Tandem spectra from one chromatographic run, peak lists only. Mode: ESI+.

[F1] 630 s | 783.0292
strong (>30%): 184.073
medium (5-30%): 762.517 335.259 417.253 338.282
weak (<5%): 337.270 533.357 339.289 763.492 765.503

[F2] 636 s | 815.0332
strong (>30%): 815.037 184.072
weak (<5%): 533.333 791.527 87.044 475.286 476.290 708.460 765.512 813.499 649.419

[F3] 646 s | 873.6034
strong (>30%): 873.600
weak (<5%): 577.519 184.074 621.421 505.339 601.522 447.293 563.378 575.499 157.123 795.533 117.090

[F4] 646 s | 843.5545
strong (>30%): 843.556
medium (5-30%): 184.074
weak (<5%): 475.290 533.329 649.411 765.495 258.164 157.120 841.574 200.121 821.058 823.523 591.363 841.080 707.456

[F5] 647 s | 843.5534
strong (>30%): 843.556
medium (5-30%): 184.073
weak (<5%): 475.281 649.415 533.323 841.580 417.258 337.275 765.489 707.467 591.376 821.553 592.377 359.206 229.146 261.170 841.093

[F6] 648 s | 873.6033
strong (>30%): 873.600
weak (<5%): 184.074 577.523 795.542 679.457 563.377 186.130 389.251 602.516 737.503 447.278 505.335 157.102

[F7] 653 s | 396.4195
strong (>30%): 396.420
medium (5-30%): 144.137

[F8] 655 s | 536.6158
strong (>30%): 536.612 282.279
medium (5-30%): 363.172 299.312 307.107 283.282 336.806 281.294 363.789 419.248
weak (<5%): 318.794 109.102 426.800 253.042 533.351

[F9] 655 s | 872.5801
strong (>30%): 872.577
weak (<5%): 533.342 649.414 534.331 577.520 200.122 235.162 707.458 475.287 591.367 87.043 765.504 184.075

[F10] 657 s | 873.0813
strong (>30%): 873.078
weak (<5%): 475.284 649.414 200.125 184.072 870.607 533.327 601.527 765.488 591.384 707.462 766.494 870.092 417.250

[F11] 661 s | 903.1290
strong (>30%): 903.126
medium (5-30%): 901.597 601.518
weak (<5%): 603.529 602.518 389.255 604.540 577.527 679.475 563.380 505.333 99.080 795.546 447.291 157.101 900.652

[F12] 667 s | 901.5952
strong (>30%): 901.596
weak (<5%): 533.333 603.532 417.251 707.460 87.045 203.122 591.378 601.520 765.504 475.293 881.585 175.133 649.407 882.579 899.115 200.123 476.286

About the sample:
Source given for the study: food metagenome
MS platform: maXis
Sample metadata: material: uncooked quinoa
Data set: GFOP - subsets - Qemistree
Repository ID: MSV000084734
